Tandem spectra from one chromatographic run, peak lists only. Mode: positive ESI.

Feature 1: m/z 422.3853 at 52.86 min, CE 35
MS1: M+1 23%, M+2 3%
strong (>30%): 195.106 377.002
medium (5-30%): 239.122 240.274 133.133

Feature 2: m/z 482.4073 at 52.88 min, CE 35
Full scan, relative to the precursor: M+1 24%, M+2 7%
strong (>30%): 465.130 283.169
medium (5-30%): 466.281
weak (<5%): 284.279

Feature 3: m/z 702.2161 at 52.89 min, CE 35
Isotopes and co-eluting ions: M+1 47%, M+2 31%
strong (>30%): 429.000 445.087 666.541 371.133
medium (5-30%): 355.172 683.519 341.077 684.728 267.137 281.009

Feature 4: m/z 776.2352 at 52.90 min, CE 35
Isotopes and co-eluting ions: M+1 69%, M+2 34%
strong (>30%): 502.860 281.131 740.595 429.059 739.883 759.550 355.146
medium (5-30%): 444.965 371.138 341.145

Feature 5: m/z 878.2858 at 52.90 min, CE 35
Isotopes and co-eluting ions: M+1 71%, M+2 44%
strong (>30%): 355.175 370.980 859.532
medium (5-30%): 813.992 815.036 445.046 428.960 281.110 341.138 502.933

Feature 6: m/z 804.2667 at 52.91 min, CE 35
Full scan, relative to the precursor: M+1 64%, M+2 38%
strong (>30%): 281.105 502.961 444.992 371.021 429.005 355.091
medium (5-30%): 740.464 785.556 340.932 297.029

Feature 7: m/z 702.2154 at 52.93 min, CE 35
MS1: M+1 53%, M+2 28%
strong (>30%): 444.902 429.037 666.711 370.967
medium (5-30%): 355.113 281.121 223.151 297.092 666.109 207.113

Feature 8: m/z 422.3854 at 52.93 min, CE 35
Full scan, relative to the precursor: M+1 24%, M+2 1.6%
strong (>30%): 195.128 376.999
medium (5-30%): 239.205 240.182

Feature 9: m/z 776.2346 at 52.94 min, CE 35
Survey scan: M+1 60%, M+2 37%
strong (>30%): 740.584 281.081 502.968 429.057 371.008 759.562 444.978 267.073 355.093 758.689

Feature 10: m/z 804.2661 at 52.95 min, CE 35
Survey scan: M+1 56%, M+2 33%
strong (>30%): 281.074 502.827 429.079 371.084 444.937 740.510 355.164
medium (5-30%): 341.194 591.208 267.028

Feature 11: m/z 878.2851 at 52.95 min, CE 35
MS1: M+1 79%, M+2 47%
strong (>30%): 355.088 370.960 281.101
medium (5-30%): 502.906 444.814 814.191 267.061 859.590 860.595 429.183

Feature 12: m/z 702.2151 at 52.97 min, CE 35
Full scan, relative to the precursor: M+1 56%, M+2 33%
strong (>30%): 444.980 428.999 666.488 371.018 355.079
medium (5-30%): 281.130 297.048 223.040 207.089 341.075

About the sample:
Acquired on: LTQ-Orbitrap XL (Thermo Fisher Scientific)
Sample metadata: blank injection
Study: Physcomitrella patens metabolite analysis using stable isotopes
